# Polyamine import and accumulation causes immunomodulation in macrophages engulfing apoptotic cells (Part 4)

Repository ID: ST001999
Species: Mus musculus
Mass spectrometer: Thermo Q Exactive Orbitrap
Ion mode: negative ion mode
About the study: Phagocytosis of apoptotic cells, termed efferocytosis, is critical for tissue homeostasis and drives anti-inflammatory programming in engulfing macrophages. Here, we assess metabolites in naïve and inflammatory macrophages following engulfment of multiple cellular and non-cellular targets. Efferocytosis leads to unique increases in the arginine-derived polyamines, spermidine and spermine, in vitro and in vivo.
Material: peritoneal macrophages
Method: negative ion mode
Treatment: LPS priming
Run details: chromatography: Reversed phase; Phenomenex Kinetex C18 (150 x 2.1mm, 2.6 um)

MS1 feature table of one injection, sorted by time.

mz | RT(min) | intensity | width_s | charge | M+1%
660.907 | 0.56 | 1.3e5 | 2 | - | -
353.995 | 0.56 | 1.3e5 | 6 | - | -
152.985 | 0.56 | 1.2e5 | 3 | - | -
387.044 | 0.56 | 1.2e5 | 4 | - | -
98.965 | 0.56 | 1.1e5 | 2 | - | -
447.978 | 0.56 | 9.1e4 | 5 | - | -
402.994 | 0.56 | 9.0e4 | 3 | - | -
216.918 | 0.56 | 8.5e4 | 4 | - | -
329.950 | 0.56 | 8.1e4 | 2 | - | -
302.533 | 0.56 | 7.8e4 | 5 | - | -
856.860 | 0.56 | 7.6e4 | 2 | - | -
176.825 | 0.56 | 7.0e4 | 3 | - | -
304.846 | 0.56 | 6.2e4 | 2 | - | -
210.863 | 0.56 | 6.1e4 | 2 | - | -
196.932 | 0.56 | 5.8e4 | 3 | - | -
758.884 | 0.56 | 5.7e4 | 2 | - | -
327.014 | 0.56 | 5.7e4 | 3 | - | -
580.902 | 0.56 | 5.5e4 | 3 | - | -
742.919 | 0.56 | 5.4e4 | 3 | - | -
365.006 | 0.56 | 5.4e4 | 2 | - | -
72.771 | 0.56 | 5.3e4 | 3 | - | -
157.870 | 0.56 | 4.8e4 | 3 | - | -
451.972 | 0.56 | 4.8e4 | 4 | - | -
157.020 | 0.56 | 4.5e4 | 3 | - | -
606.074 | 0.56 | 4.3e4 | 4 | - | -
280.962 | 0.56 | 4.3e4 | 2 | - | -
134.016 | 0.56 | 4.2e4 | 4 | - | -
482.960 | 0.56 | 4.1e4 | 3 | - | -
97.958 | 0.56 | 4.1e4 | 2 | - | -
326.828 | 0.56 | 3.9e4 | 2 | - | -
156.029 | 0.56 | 3.7e4 | 4 | - | -
353.010 | 0.56 | 3.4e4 | 2 | - | -
273.072 | 0.56 | 3.3e4 | 3 | - | -
210.028 | 0.56 | 3.3e4 | 4 | - | -
97.974 | 0.56 | 2.7e4 | 2 | - | -
111.007 | 0.57 | 1.1e5 | 5 | - | -
127.872 | 0.57 | 1.0e5 | 4 | - | -
548.805 | 0.57 | 7.9e4 | 4 | - | -
368.843 | 0.57 | 7.5e4 | 2 | - | -
778.852 | 0.57 | 6.7e4 | 3 | - | -
138.969 | 0.57 | 6.3e4 | 4 | - | -
450.828 | 0.57 | 5.8e4 | 3 | - | -
680.876 | 0.57 | 4.9e4 | 2 | - | -
282.962 | 0.57 | 4.2e4 | 4 | - | -
236.909 | 0.57 | 3.9e4 | 2 | - | -
188.858 | 0.57 | 2.5e4 | 2 | - | -
448.973 | 0.57 | 9.1e4 | 5 | - | -
874.833 | 0.57 | 7.7e4 | 4 | - | -
427.926 | 0.57 | 4.7e4 | 2 | - | -
487.036 | 0.57 | 3.7e4 | 4 | - | -
956.676 | 0.57 | 2.9e4 | 2 | - | -
130.956 | 0.58 | 7.6e4 | 3 | - | -
326.988 | 0.58 | 3.9e4 | 3 | - | -
294.849 | 0.58 | 3.8e4 | 2 | - | -
564.938 | 0.58 | 1.3e5 | 6 | - | -
738.910 | 0.58 | 1.2e5 | 3 | - | -
165.009 | 0.58 | 1.2e5 | 1 | - | -
646.782 | 0.58 | 1.0e5 | 4 | - | -
442.016 | 0.58 | 1.0e5 | 2 | - | -
141.029 | 0.58 | 9.2e4 | 4 | - | -
449.974 | 0.58 | 8.4e4 | 4 | - | -
172.027 | 0.58 | 7.7e4 | 4 | - | -
842.736 | 0.58 | 6.6e4 | 4 | - | -
129.869 | 0.58 | 5.2e4 | 2 | - | -
740.906 | 0.58 | 5.1e4 | 3 | - | -
836.886 | 0.58 | 4.9e4 | 2 | - | -
149.011 | 0.58 | 4.9e4 | 2 | - | -
918.730 | 0.58 | 4.6e4 | 2 | - | -
664.911 | 0.58 | 4.5e4 | 5 | - | -
940.711 | 0.58 | 4.0e4 | 1 | - | -
69.423 | 0.58 | 2.8e4 | 2 | - | -
229.011 | 0.59 | 1.5e5 | 5 | - | -
744.760 | 0.59 | 8.8e4 | 4 | - | -
820.754 | 0.59 | 7.6e4 | 3 | - | -
115.002 | 0.59 | 6.9e4 | 5 | - | -
312.859 | 0.59 | 5.6e4 | 4 | - | -
164.045 | 0.59 | 5.1e4 | 3 | - | -
163.008 | 0.59 | 4.2e4 | 3 | - | -
176.022 | 0.59 | 3.6e4 | 3 | - | -
73.231 | 0.59 | 3.2e4 | 3 | - | -
313.044 | 0.59 | 2.5e4 | 2 | - | -
512.822 | 0.60 | 3.4e4 | 2 | - | -
266.967 | 0.60 | 1.1e5 | 4 | - | -
140.045 | 0.60 | 1.0e5 | 4 | - | -
159.964 | 0.60 | 6.7e4 | 4 | - | -
226.995 | 0.60 | 5.6e4 | 2 | - | -
145.013 | 0.60 | 5.1e4 | 4 | - | -
119.024 | 0.60 | 4.8e4 | 5 | - | -
153.029 | 0.60 | 3.9e4 | 2 | - | -
190.038 | 0.60 | 3.5e4 | 3 | - | -
392.904 | 0.61 | 1.2e5 | 3 | - | -
145.049 | 0.61 | 1.1e5 | 2 | - | -
138.030 | 0.61 | 1.0e5 | 6 | - | -
161.011 | 0.61 | 9.2e4 | 4 | - | -
79.965 | 0.61 | 7.7e4 | 2 | - | -
662.915 | 0.61 | 7.5e4 | 5 | - | -
414.886 | 0.61 | 7.5e4 | 2 | - | -
760.891 | 0.61 | 7.0e4 | 4 | - | -
782.806 | 0.61 | 6.8e4 | 1 | - | -
106.013 | 0.61 | 6.5e4 | 4 | - | -
